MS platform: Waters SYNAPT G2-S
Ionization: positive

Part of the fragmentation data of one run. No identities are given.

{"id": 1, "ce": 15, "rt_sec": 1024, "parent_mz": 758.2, "peaks": [[281.0, 999], [341.0, 418], [282.0, 375], [281.1, 305], [503.1, 199], [758.2, 188], [758.2, 180], [415.0, 173], [355.1, 171], [342.0, 169], [429.1, 164], [147.1, 147], [343.0, 144], [221.1, 140], [267.0, 132], [327.0, 127], [505.1, 123], [431.1, 118]]}

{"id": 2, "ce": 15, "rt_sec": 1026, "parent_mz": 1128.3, "peaks": [[355.1, 999], [281.0, 751], [429.1, 681], [341.0, 602], [221.1, 521], [1128.3, 470], [207.0, 312], [430.1, 275], [356.1, 213], [1128.3, 208], [356.1, 197], [147.1, 185], [503.1, 166], [342.0, 165], [282.0, 147], [267.0, 129], [431.1, 128], [357.1, 120]]}

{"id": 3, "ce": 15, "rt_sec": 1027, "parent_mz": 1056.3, "peaks": [[355.1, 999], [281.0, 952], [221.1, 601], [356.1, 532], [1056.3, 521], [357.1, 298], [341.0, 289], [222.1, 279], [282.0, 254], [342.0, 253], [429.1, 243], [343.0, 232], [267.0, 221], [207.0, 187], [430.1, 177], [504.1, 163], [417.0, 156], [431.1, 148]]}

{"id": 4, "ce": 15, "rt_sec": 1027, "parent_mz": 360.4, "peaks": [[360.4, 999], [268.3, 397], [152.0, 107], [278.4, 95], [268.3, 94], [269.3, 90], [130.1, 67], [71.9, 57], [276.3, 55], [164.9, 52], [337.6, 50], [268.6, 48], [190.0, 47], [172.2, 45], [342.0, 45], [91.1, 43], [125.1, 40], [268.0, 38]]}

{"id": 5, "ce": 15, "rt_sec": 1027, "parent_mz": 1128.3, "peaks": [[355.1, 999], [281.0, 801], [429.1, 764], [1128.3, 532], [341.0, 532], [221.1, 516], [430.1, 286], [356.1, 282], [207.0, 207], [282.0, 180], [503.1, 165], [295.1, 149], [357.1, 145], [267.0, 138], [147.1, 117], [342.0, 110], [73.0, 103], [283.0, 92]]}

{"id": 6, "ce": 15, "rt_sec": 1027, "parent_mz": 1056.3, "peaks": [[355.1, 999], [281.0, 920], [356.1, 785], [357.1, 772], [221.1, 768], [1056.3, 717], [429.1, 609], [341.0, 483], [222.1, 463], [282.0, 360], [342.0, 334], [343.0, 305], [430.1, 285], [283.0, 277], [267.0, 272], [1056.3, 256], [327.0, 161], [73.0, 139]]}

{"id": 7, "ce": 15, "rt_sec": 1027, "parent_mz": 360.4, "peaks": [[360.4, 999], [268.3, 190], [248.0, 94], [259.0, 76], [91.1, 74], [91.1, 68], [360.0, 32], [92.1, 29], [331.5, 27], [149.5, 24], [207.2, 24], [291.8, 24], [92.1, 19], [269.3, 19], [279.1, 17]]}

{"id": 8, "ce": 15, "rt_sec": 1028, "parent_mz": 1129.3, "peaks": [[355.1, 999], [281.0, 772], [1129.3, 677], [429.1, 628], [221.1, 612], [341.0, 474], [356.1, 314], [430.1, 286], [147.1, 264], [357.1, 198], [282.0, 190], [207.0, 188], [222.1, 136], [342.0, 134], [431.1, 129], [267.0, 126], [503.1, 117], [283.0, 105]]}

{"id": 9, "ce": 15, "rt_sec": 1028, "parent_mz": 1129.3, "peaks": [[355.1, 999], [281.0, 679], [429.1, 677], [1129.3, 567], [341.0, 487], [221.1, 440], [430.1, 216], [342.0, 212], [282.0, 212], [207.0, 205], [356.1, 202], [267.0, 148], [356.1, 147], [357.1, 144], [283.0, 135], [147.1, 125], [415.0, 123], [222.1, 121]]}

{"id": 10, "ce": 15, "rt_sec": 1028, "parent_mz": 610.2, "peaks": [[355.1, 999], [267.0, 613], [281.0, 407], [147.1, 314], [221.1, 254], [356.1, 177], [282.0, 134], [357.1, 113], [222.1, 98], [610.2, 94], [327.0, 92], [415.0, 86], [560.0, 84], [104.7, 82], [157.6, 81], [208.7, 81], [283.0, 81], [268.0, 74]]}

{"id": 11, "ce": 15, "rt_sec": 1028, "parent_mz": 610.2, "peaks": [[355.1, 999], [356.1, 730], [221.1, 512], [267.0, 440], [281.0, 431], [73.0, 231], [283.0, 206], [357.1, 196], [282.0, 183], [147.1, 151], [268.0, 147], [288.7, 135], [402.0, 129], [314.2, 111], [148.1, 98], [425.9, 98], [328.0, 93], [517.1, 88]]}

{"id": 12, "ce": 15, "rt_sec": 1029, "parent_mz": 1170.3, "peaks": [[1129.3, 999], [1130.3, 990], [1128.3, 943], [1131.3, 683], [1130.3, 639], [1057.3, 611], [1170.3, 593], [1128.3, 555], [248.3, 545], [1131.3, 505], [1055.3, 499], [1097.3, 492], [879.7, 479], [230.5, 466], [1123.1, 466], [617.3, 447], [829.0, 440], [881.6, 440]]}

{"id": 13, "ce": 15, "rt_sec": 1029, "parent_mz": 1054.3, "peaks": [[355.1, 999], [281.0, 827], [221.1, 597], [341.0, 522], [356.1, 351], [1054.3, 291], [430.1, 257], [282.0, 207], [207.0, 195], [429.1, 150], [357.1, 125], [429.1, 116], [73.0, 109], [343.0, 100], [503.1, 98], [415.0, 96], [1014.7, 89], [207.0, 86]]}

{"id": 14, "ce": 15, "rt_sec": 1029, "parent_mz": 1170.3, "peaks": [[1170.3, 999], [1170.3, 721], [1170.3, 686], [360.2, 664], [467.4, 504], [1055.3, 484], [906.9, 380], [712.6, 372], [402.7, 350], [527.1, 336], [394.5, 321], [840.7, 321], [859.3, 307], [69.0, 299], [397.9, 299], [678.9, 299], [510.9, 285], [244.1, 263]]}

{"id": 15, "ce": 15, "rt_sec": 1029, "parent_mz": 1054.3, "peaks": [[355.1, 999], [281.0, 594], [221.1, 519], [429.1, 446], [356.1, 407], [357.1, 311], [1054.3, 310], [341.0, 249], [207.0, 247], [341.0, 182], [415.0, 152], [1054.3, 150], [283.0, 148], [282.0, 135], [416.0, 123], [343.0, 116], [503.1, 104], [222.1, 99]]}

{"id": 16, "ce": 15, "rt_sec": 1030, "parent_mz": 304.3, "peaks": [[304.3, 999], [304.3, 364], [52.1, 334], [212.2, 331], [91.1, 250], [138.9, 239], [200.2, 239], [281.9, 239], [145.6, 231], [275.5, 231], [215.7, 210], [287.0, 198], [251.0, 190], [57.5, 181], [96.4, 181], [59.5, 161], [273.2, 161], [75.1, 153]]}

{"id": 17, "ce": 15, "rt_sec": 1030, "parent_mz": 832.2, "peaks": [[355.1, 999], [221.1, 341], [281.0, 310], [356.1, 269], [281.0, 227], [832.2, 204], [267.0, 201], [282.0, 189], [147.1, 171], [267.0, 168], [401.0, 124], [222.1, 113], [207.0, 109], [341.0, 108], [357.1, 103], [342.0, 91], [504.1, 87], [343.0, 79]]}

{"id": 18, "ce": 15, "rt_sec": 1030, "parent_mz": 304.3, "peaks": [[304.3, 999], [91.1, 773], [212.2, 388], [212.2, 334], [175.0, 261], [102.1, 226], [81.1, 209], [290.7, 200], [220.0, 191], [138.9, 182], [271.2, 182], [72.1, 174], [251.0, 174], [262.2, 174], [155.2, 165], [168.6, 165], [190.6, 156]]}

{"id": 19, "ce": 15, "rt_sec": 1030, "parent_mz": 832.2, "peaks": [[355.1, 999], [281.0, 524], [281.0, 374], [356.1, 284], [832.2, 249], [221.1, 224], [282.0, 181], [267.0, 170], [221.1, 161], [341.0, 121], [429.1, 103], [222.1, 95], [402.0, 80], [321.2, 80], [401.0, 78], [503.1, 78], [832.2, 76], [342.0, 76]]}

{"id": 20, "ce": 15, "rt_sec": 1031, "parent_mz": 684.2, "peaks": [[341.0, 999], [221.1, 516], [342.0, 499], [429.1, 490], [355.1, 320], [207.0, 246], [267.0, 234], [356.1, 208], [281.0, 200], [357.1, 194], [147.1, 191], [684.2, 173], [73.0, 148], [343.0, 148], [401.0, 141], [684.2, 135], [282.0, 128], [209.0, 108]]}

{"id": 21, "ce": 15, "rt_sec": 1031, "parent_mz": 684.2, "peaks": [[341.0, 999], [207.0, 421], [221.1, 335], [355.1, 327], [342.0, 295], [429.1, 273], [343.0, 270], [147.1, 223], [281.0, 172], [684.2, 144], [356.1, 139], [267.0, 131], [73.0, 109], [325.0, 109], [401.0, 85], [431.1, 72], [430.1, 59], [430.1, 57]]}

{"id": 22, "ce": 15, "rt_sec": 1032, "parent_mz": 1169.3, "peaks": [[1128.3, 999], [1131.3, 777], [1130.3, 622], [1129.3, 475], [1130.3, 431], [1129.3, 406], [410.2, 349], [848.1, 268], [96.6, 253], [405.8, 247], [789.9, 239], [52.0, 236], [1169.3, 234], [1054.3, 227], [693.6, 224], [1132.3, 223], [459.2, 218], [859.8, 218]]}

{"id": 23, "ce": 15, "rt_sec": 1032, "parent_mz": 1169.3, "peaks": [[1169.3, 999], [179.9, 558], [859.9, 541], [322.4, 518], [88.4, 501], [767.7, 493], [763.2, 485], [723.2, 437], [1084.5, 428], [116.6, 420], [765.4, 404], [821.3, 404], [853.6, 380], [938.5, 380], [1019.8, 364], [1059.9, 331], [908.8, 315], [1073.7, 307]]}

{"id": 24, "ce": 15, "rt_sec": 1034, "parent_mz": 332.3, "peaks": [[332.3, 999], [240.3, 572], [91.1, 373], [241.3, 174], [191.0, 65], [138.9, 61], [56.8, 57], [104.9, 53], [157.0, 53], [163.0, 49], [242.5, 48], [261.1, 48], [273.1, 48], [78.5, 47], [123.0, 42], [219.0, 39], [184.2, 36], [259.0, 36]]}

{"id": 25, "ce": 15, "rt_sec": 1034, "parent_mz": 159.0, "peaks": [[117.0, 999], [129.0, 893]]}

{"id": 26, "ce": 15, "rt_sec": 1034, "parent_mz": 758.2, "peaks": [[281.0, 999], [341.0, 539], [282.0, 299], [283.0, 287], [355.1, 266], [342.0, 262], [267.0, 247], [429.1, 242], [147.1, 228], [327.0, 163], [758.2, 156], [221.1, 147], [207.0, 131], [415.0, 116], [221.1, 115], [503.1, 106], [356.1, 89], [208.0, 73]]}

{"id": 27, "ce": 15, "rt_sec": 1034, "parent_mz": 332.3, "peaks": [[332.3, 999], [240.3, 422], [91.1, 259], [138.9, 116], [241.3, 100], [159.0, 46], [219.0, 40], [81.1, 38], [332.3, 38], [182.7, 37], [261.1, 33], [157.0, 30], [183.0, 25], [221.5, 23], [123.0, 22], [92.1, 22], [165.0, 20], [65.0, 20]]}

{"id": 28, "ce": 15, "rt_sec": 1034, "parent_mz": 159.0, "peaks": [[117.0, 999], [129.0, 574], [117.2, 426], [113.0, 294], [87.0, 264], [141.0, 264], [129.0, 263], [115.0, 235], [159.0, 235], [128.2, 206]]}

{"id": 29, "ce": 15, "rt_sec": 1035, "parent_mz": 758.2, "peaks": [[281.0, 999], [341.0, 340], [221.1, 248], [758.2, 230], [355.1, 182], [342.0, 176], [282.0, 164], [147.1, 161], [415.0, 153], [429.1, 149], [267.0, 131], [207.0, 121], [504.1, 96], [327.0, 95], [283.0, 94], [73.0, 83], [503.1, 78], [503.1, 74]]}

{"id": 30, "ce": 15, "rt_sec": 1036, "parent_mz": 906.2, "peaks": [[355.1, 999], [429.1, 847], [221.1, 766], [341.0, 743], [906.2, 533], [356.1, 464], [341.0, 352], [431.1, 348], [207.0, 276], [281.1, 266], [357.1, 265], [281.0, 252], [249.6, 242], [401.0, 242], [416.0, 237], [662.3, 219], [342.0, 215], [223.1, 200]]}

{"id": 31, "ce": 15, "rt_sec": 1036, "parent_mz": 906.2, "peaks": [[341.0, 999], [281.0, 728], [355.1, 686], [429.1, 512], [221.1, 470], [207.0, 387], [342.0, 366], [906.2, 306], [356.1, 235], [906.2, 226], [357.1, 193], [401.0, 179], [222.1, 176], [328.0, 168], [430.1, 165], [431.1, 164], [282.0, 151], [430.1, 148]]}

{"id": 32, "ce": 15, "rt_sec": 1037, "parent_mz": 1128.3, "peaks": [[355.1, 999], [281.0, 838], [429.1, 769], [221.1, 705], [1128.3, 635], [341.0, 590], [207.0, 361], [356.1, 305], [282.0, 246], [430.1, 220], [342.0, 209], [267.0, 166], [147.1, 147], [222.1, 135], [356.1, 117], [431.1, 111], [357.1, 103], [73.0, 98]]}

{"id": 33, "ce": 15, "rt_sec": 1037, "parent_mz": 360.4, "peaks": [[360.4, 999], [268.3, 418], [91.1, 415], [101.9, 255], [183.3, 198], [321.4, 188], [210.7, 140], [269.3, 140], [348.9, 137], [121.1, 102], [207.3, 102], [221.0, 102], [270.3, 102], [119.1, 92], [130.4, 92], [132.7, 92], [202.1, 89], [342.0, 83]]}

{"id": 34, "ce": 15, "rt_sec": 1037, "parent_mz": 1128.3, "peaks": [[355.1, 999], [281.0, 889], [221.1, 713], [429.1, 699], [341.0, 621], [1128.3, 540], [356.1, 427], [267.0, 273], [430.1, 262], [207.0, 250], [222.1, 196], [342.0, 160], [503.1, 139], [295.1, 131], [283.0, 104], [357.1, 104], [282.0, 95], [73.0, 91]]}

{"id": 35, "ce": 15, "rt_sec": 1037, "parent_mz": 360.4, "peaks": [[360.4, 999], [268.3, 196], [91.1, 169], [279.1, 71], [304.4, 58], [360.2, 52], [297.5, 45], [291.7, 39], [105.1, 37], [344.0, 31], [217.1, 29], [275.9, 27], [269.3, 26]]}

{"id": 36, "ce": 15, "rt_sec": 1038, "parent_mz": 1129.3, "peaks": [[355.1, 999], [221.1, 754], [1129.3, 687], [281.0, 684], [429.1, 667], [341.0, 607], [356.1, 415], [207.0, 313], [430.1, 278], [342.0, 264], [282.0, 223], [357.1, 220], [147.1, 211], [295.1, 192], [430.1, 170], [415.0, 155], [431.1, 150], [208.0, 135]]}

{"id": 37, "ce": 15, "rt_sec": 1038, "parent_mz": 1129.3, "peaks": [[355.1, 999], [281.0, 845], [429.1, 815], [221.1, 644], [1129.3, 509], [356.1, 395], [207.0, 306], [341.0, 305], [342.0, 203], [431.1, 189], [357.1, 178], [295.1, 165], [430.1, 145], [282.0, 128], [267.0, 125], [430.1, 122], [343.0, 118], [283.0, 110]]}

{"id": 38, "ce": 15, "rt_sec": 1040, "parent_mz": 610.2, "peaks": [[355.1, 999], [267.0, 722], [281.0, 537], [221.1, 388], [401.0, 384], [356.1, 275], [357.1, 221], [269.0, 159], [402.0, 152], [147.1, 129], [282.0, 124], [327.0, 117], [73.0, 107], [268.0, 102], [283.0, 98], [610.2, 95], [265.0, 92], [342.0, 88]]}

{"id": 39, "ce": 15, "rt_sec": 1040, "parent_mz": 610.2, "peaks": [[355.1, 999], [281.0, 646], [221.1, 481], [267.0, 367], [356.1, 352], [401.0, 169], [207.0, 156], [610.2, 147], [357.1, 136], [147.1, 128], [403.0, 111], [73.0, 103], [327.0, 97], [282.0, 94], [357.1, 70], [206.9, 68], [285.0, 67], [417.0, 65]]}

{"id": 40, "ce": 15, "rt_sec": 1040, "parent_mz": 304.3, "peaks": [[304.3, 999], [249.7, 311], [77.2, 273], [112.2, 247], [91.1, 197], [134.4, 194], [184.5, 178], [219.0, 175], [256.3, 175], [237.0, 171], [54.3, 167], [75.3, 167], [98.3, 167], [268.7, 163], [214.8, 159], [185.6, 156], [184.1, 152], [294.7, 152]]}

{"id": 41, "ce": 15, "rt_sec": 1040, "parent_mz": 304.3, "peaks": [[212.2, 999], [304.3, 738], [304.3, 732], [91.1, 550], [63.1, 331], [148.4, 247], [225.8, 247], [177.1, 225], [138.1, 202], [254.0, 202], [136.4, 180], [230.3, 180], [170.8, 168], [262.4, 168], [255.4, 163], [244.1, 152], [260.2, 146], [287.5, 146]]}

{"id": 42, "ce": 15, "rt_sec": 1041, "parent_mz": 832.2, "peaks": [[355.1, 999], [281.0, 484], [221.1, 324], [267.0, 277], [282.0, 248], [147.1, 205], [356.1, 151], [222.1, 138], [341.0, 113], [405.8, 106], [342.0, 102], [415.0, 90], [327.0, 84], [73.0, 81], [207.0, 76], [401.0, 76], [832.2, 74], [268.0, 70]]}

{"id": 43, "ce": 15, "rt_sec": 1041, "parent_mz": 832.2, "peaks": [[281.0, 999], [355.1, 777], [221.1, 355], [267.0, 313], [832.2, 309], [356.1, 220], [223.1, 211], [356.1, 189], [401.0, 183], [357.1, 175], [207.0, 171], [415.0, 169], [341.0, 156], [282.0, 145], [147.1, 142], [327.0, 116], [832.2, 113], [430.1, 98]]}

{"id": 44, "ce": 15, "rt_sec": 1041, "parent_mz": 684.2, "peaks": [[341.0, 999], [429.1, 460], [221.1, 435], [342.0, 407], [355.1, 318], [207.0, 284], [267.0, 260], [430.1, 239], [281.0, 215], [73.0, 202], [684.2, 175], [343.0, 160], [431.1, 150], [325.0, 113], [147.1, 107], [269.0, 93], [222.1, 91], [282.0, 80]]}

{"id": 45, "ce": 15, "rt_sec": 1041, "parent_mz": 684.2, "peaks": [[341.0, 999], [429.1, 410], [207.0, 319], [221.1, 253], [355.1, 238], [267.0, 221], [343.0, 192], [342.0, 176], [684.2, 157], [281.0, 145], [325.0, 139], [430.1, 133], [401.0, 123], [147.1, 122], [684.2, 114], [357.1, 101], [73.0, 100], [431.1, 92]]}

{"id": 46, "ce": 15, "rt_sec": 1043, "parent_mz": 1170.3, "peaks": [[1130.3, 999], [1128.3, 897], [1170.3, 866], [1129.3, 793], [62.7, 608], [852.6, 500], [1132.3, 499], [1031.1, 438], [1128.3, 407], [766.3, 405], [836.0, 400], [64.0, 391], [989.8, 372], [1123.2, 372], [240.3, 363], [1027.8, 363], [553.8, 358], [823.3, 349]]}

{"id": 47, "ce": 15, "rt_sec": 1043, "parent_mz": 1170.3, "peaks": [[1045.8, 999], [494.8, 777], [1170.3, 564], [160.1, 438], [969.1, 432], [568.4, 382], [951.0, 358], [207.6, 345], [210.3, 339], [436.0, 327], [1170.3, 324], [517.4, 321], [401.4, 314], [707.2, 302], [812.0, 302], [951.4, 265], [1002.1, 265], [945.6, 259]]}

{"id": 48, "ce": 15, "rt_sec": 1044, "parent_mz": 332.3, "peaks": [[332.3, 999], [240.3, 361], [91.1, 205], [261.1, 83], [138.9, 77], [314.5, 54], [242.9, 52], [113.0, 43], [241.3, 43], [73.0, 42], [123.0, 41], [119.1, 38], [196.0, 37], [92.3, 36], [124.3, 36], [60.0, 35], [227.5, 35], [248.6, 35]]}

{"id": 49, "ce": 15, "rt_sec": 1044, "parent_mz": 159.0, "peaks": [[128.0, 999], [50.7, 659], [117.0, 500], [53.9, 333]]}

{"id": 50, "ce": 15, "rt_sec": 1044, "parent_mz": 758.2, "peaks": [[281.0, 999], [341.0, 411], [758.2, 341], [207.0, 309], [221.1, 305], [282.0, 288], [147.1, 256], [327.0, 209], [355.1, 202], [415.0, 199], [341.0, 189], [283.0, 181], [503.1, 181], [429.1, 132], [343.0, 119], [504.1, 93], [342.0, 84], [430.1, 83]]}

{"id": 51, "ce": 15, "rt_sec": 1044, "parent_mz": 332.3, "peaks": [[332.3, 999], [240.3, 412], [91.1, 154], [241.3, 82], [138.9, 60], [59.1, 56], [165.0, 42], [191.0, 37], [159.0, 33], [65.0, 33], [221.0, 31], [242.3, 31], [219.0, 29], [203.0, 29], [157.0, 27], [92.1, 24], [230.0, 23], [166.9, 22]]}

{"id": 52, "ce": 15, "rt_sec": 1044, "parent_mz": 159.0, "peaks": [[117.0, 999], [107.0, 433], [129.0, 383], [141.0, 333], [103.0, 275], [114.6, 266]]}

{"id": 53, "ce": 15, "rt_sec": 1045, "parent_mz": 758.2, "peaks": [[281.0, 999], [282.0, 364], [341.0, 341], [207.0, 303], [221.1, 295], [758.2, 191], [342.0, 191], [415.0, 184], [429.1, 182], [503.1, 163], [147.1, 163], [356.1, 139], [283.0, 131], [430.1, 119], [327.0, 118], [73.0, 108], [267.0, 96], [149.0, 79]]}

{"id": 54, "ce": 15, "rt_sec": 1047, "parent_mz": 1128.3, "peaks": [[355.1, 999], [281.0, 749], [429.1, 501], [341.0, 500], [1128.3, 320], [221.1, 297], [207.0, 294], [282.0, 166], [356.1, 132], [267.0, 129], [357.1, 108], [430.1, 107], [342.0, 105], [415.0, 88], [430.1, 88], [356.1, 84], [170.5, 82], [431.1, 81]]}

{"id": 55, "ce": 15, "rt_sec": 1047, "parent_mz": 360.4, "peaks": [[360.4, 999], [268.3, 306], [91.1, 176], [268.3, 122], [269.3, 108], [263.6, 84], [334.1, 80], [242.7, 66], [348.6, 60], [65.1, 56], [52.2, 46], [96.0, 37], [269.3, 37], [77.6, 33], [246.3, 32], [275.5, 32], [299.3, 31], [268.3, 27]]}

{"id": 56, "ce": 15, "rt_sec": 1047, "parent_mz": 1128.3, "peaks": [[355.1, 999], [281.0, 699], [221.1, 536], [429.1, 451], [341.0, 417], [1128.3, 397], [356.1, 310], [207.0, 205], [282.0, 150], [343.0, 114], [369.1, 95], [430.1, 95], [687.8, 73], [430.1, 70], [222.1, 69], [503.1, 66], [357.1, 63], [73.0, 62]]}

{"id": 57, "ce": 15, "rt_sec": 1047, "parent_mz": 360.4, "peaks": [[360.4, 999], [268.3, 520], [360.4, 512], [91.1, 233], [269.3, 172], [216.9, 153], [269.3, 86], [234.0, 60], [97.2, 58], [324.8, 56], [280.1, 47], [92.1, 45], [153.1, 45], [351.9, 43], [91.1, 42], [114.1, 41], [68.2, 34], [222.0, 32]]}

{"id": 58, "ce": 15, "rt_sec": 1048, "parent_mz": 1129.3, "peaks": [[281.0, 999], [355.1, 934], [221.1, 711], [1129.3, 657], [429.1, 535], [341.0, 360], [356.1, 307], [430.1, 301], [222.1, 275], [282.0, 234], [357.1, 193], [207.0, 189], [267.0, 162], [147.1, 144], [431.1, 133], [503.1, 104], [342.0, 90], [223.1, 88]]}

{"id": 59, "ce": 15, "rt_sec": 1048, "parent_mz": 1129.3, "peaks": [[355.1, 999], [281.0, 625], [429.1, 562], [1129.3, 479], [221.1, 403], [430.1, 269], [341.0, 199], [147.1, 197], [207.0, 166], [341.0, 154], [356.1, 153], [356.1, 143], [357.1, 127], [283.0, 113], [295.1, 111], [415.0, 106], [282.0, 105], [1129.3, 103]]}

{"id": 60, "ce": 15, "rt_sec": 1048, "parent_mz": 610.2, "peaks": [[355.1, 999], [281.0, 659], [267.0, 457], [401.0, 388], [221.1, 318], [356.1, 293], [357.1, 255], [147.1, 180], [610.2, 169], [222.1, 143], [268.0, 121], [143.3, 120], [282.0, 111], [403.0, 109], [373.9, 101], [451.4, 96], [269.0, 91], [149.0, 89]]}

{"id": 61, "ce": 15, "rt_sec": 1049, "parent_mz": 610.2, "peaks": [[355.1, 999], [267.0, 680], [281.0, 557], [221.1, 401], [356.1, 342], [147.1, 330], [401.0, 227], [357.1, 203], [282.0, 166], [73.0, 134], [610.2, 123], [251.0, 92], [222.1, 83], [559.9, 81], [416.0, 79], [355.9, 75], [539.1, 74], [463.4, 71]]}

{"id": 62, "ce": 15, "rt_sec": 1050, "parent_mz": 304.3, "peaks": [[212.2, 999], [217.0, 899], [73.4, 805], [270.4, 753], [281.3, 679], [69.8, 659], [193.9, 627], [90.6, 596], [105.9, 596], [239.1, 596], [52.8, 585], [78.7, 585], [147.0, 585], [91.1, 554], [212.2, 538], [304.3, 501], [244.4, 481], [301.6, 460]]}

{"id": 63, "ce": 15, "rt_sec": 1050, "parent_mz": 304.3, "peaks": [[304.3, 999], [212.2, 254], [92.1, 238], [91.1, 175], [92.1, 133], [275.3, 129], [114.9, 104], [141.2, 104], [139.3, 100], [213.6, 96], [249.0, 88], [286.5, 88], [268.0, 83], [84.0, 83], [128.3, 83], [208.7, 79], [219.7, 79], [64.0, 67]]}

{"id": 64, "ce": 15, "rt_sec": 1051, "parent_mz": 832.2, "peaks": [[355.1, 999], [221.1, 521], [281.0, 461], [357.1, 169], [356.1, 160], [341.0, 156], [356.1, 154], [147.1, 140], [342.0, 125], [283.0, 104], [282.0, 101], [267.0, 100], [337.3, 99], [267.0, 98], [832.2, 88], [73.0, 73], [429.1, 72], [268.0, 72]]}

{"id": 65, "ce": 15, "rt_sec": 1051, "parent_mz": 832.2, "peaks": [[355.1, 999], [281.0, 814], [221.1, 384], [832.2, 260], [147.1, 222], [341.0, 215], [267.0, 178], [357.1, 165], [429.1, 160], [327.0, 148], [207.0, 144], [356.1, 136], [283.0, 134], [415.0, 131], [356.1, 120], [94.9, 118], [358.1, 117], [636.8, 117]]}

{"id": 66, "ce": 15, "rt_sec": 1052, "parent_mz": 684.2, "peaks": [[341.0, 999], [429.1, 402], [221.1, 319], [207.0, 292], [430.1, 290], [355.1, 287], [281.0, 244], [684.2, 193], [267.0, 180], [325.0, 146], [147.1, 130], [343.0, 113], [222.1, 105], [73.0, 99], [402.0, 94], [343.0, 92], [432.1, 84], [275.5, 76]]}

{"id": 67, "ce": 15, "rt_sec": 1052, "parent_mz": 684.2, "peaks": [[341.0, 999], [355.1, 444], [207.0, 435], [342.0, 430], [429.1, 390], [221.1, 337], [267.0, 299], [430.1, 286], [343.0, 253], [147.1, 247], [73.0, 223], [684.2, 193], [281.0, 176], [208.0, 149], [325.0, 143], [223.1, 117], [684.2, 113], [356.1, 106]]}

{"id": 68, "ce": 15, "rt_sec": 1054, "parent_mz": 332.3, "peaks": [[332.3, 999], [240.3, 567], [91.1, 292], [241.3, 168], [138.9, 121], [123.0, 76], [276.6, 43], [97.6, 39], [205.1, 39], [117.5, 39], [75.1, 38], [163.0, 38], [219.0, 36], [195.0, 36], [278.9, 34], [64.0, 29], [241.7, 29], [92.1, 28]]}

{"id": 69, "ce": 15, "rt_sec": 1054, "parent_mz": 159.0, "peaks": [[114.0, 999], [89.0, 674], [91.0, 627], [68.6, 534], [103.0, 488], [117.0, 463], [89.5, 441], [62.5, 410], [63.0, 372], [86.0, 349]]}

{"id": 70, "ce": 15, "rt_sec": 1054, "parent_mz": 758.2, "peaks": [[281.0, 999], [341.0, 362], [758.2, 358], [355.1, 322], [207.0, 310], [147.1, 303], [342.0, 299], [327.0, 259], [221.1, 252], [415.0, 249], [282.0, 230], [343.0, 169], [429.1, 165], [504.1, 163], [283.0, 119], [327.0, 111], [283.0, 98], [328.0, 97]]}

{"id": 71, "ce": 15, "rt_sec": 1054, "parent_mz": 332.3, "peaks": [[332.3, 999], [240.3, 501], [91.1, 195], [241.3, 84], [138.9, 62], [219.0, 43], [165.0, 40], [157.0, 26], [203.0, 26], [191.0, 25], [261.5, 24], [157.0, 21], [195.0, 21]]}

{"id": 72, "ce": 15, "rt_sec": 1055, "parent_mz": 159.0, "peaks": [[97.0, 999], [90.0, 547], [63.2, 500], [113.0, 466]]}

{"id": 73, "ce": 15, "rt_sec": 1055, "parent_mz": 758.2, "peaks": [[281.0, 999], [221.1, 371], [429.1, 295], [341.0, 267], [207.0, 239], [341.0, 236], [758.2, 223], [282.0, 209], [283.0, 197], [503.1, 197], [147.1, 173], [327.0, 172], [73.0, 166], [355.1, 153], [222.1, 150], [342.0, 150], [282.1, 145], [415.0, 92]]}

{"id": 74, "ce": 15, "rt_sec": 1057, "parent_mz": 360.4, "peaks": [[360.4, 999], [268.3, 242], [91.1, 215], [196.4, 168], [353.8, 123], [115.9, 109], [152.5, 104], [217.0, 93], [269.3, 84], [183.6, 83], [177.3, 78], [52.3, 75], [70.2, 71], [343.8, 70], [60.8, 68], [178.7, 68], [171.6, 67], [96.4, 65]]}
